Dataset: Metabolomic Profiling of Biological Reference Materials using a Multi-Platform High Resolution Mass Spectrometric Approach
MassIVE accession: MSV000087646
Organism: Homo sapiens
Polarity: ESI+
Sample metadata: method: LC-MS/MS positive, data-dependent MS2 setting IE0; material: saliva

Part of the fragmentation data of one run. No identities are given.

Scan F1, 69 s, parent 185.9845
mass/charge  rel_int
=========================
126.055      999
163.017      540
106.065      480
144.065      443
85.028       422
168.047      422
66.069       294
55.917       265

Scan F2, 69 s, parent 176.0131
mass/charge  rel_int
=========================
125.002      999
158.003      349
106.992      319
176.013      245
97.007       127

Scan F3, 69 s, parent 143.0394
mass/charge  rel_int
=========================
120.023      999
97.008       167

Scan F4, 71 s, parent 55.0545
mass/charge  rel_int
=========================
55.055       999
53.039       341
53.003       134
53.014       18
51.023       17

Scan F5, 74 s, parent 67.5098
mass/charge  rel_int
=========================
56.965       999
67.510       100

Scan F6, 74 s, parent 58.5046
mass/charge  rel_int
=========================
56.965       999

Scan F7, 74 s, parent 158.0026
mass/charge  rel_int
=========================
125.002      999
106.992      380
97.008       239
78.997       41

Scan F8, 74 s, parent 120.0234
mass/charge  rel_int
=========================
120.023      999
97.008       563
78.997       115
60.987       41
102.013      41
102.022      28

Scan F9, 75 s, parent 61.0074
mass/charge  rel_int
=========================
56.965       999

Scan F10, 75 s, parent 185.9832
mass/charge  rel_int
=========================
126.055      999
84.960       728
114.055      569
162.045      359

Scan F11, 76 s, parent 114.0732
mass/charge  rel_int
=========================
72.937       999
90.948       636
91.057       460
108.958      166
73.047       116
72.081       73

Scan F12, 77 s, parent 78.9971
mass/charge  rel_int
=========================
56.965       999
76.515       289
67.510       205
78.997       120
60.987       51
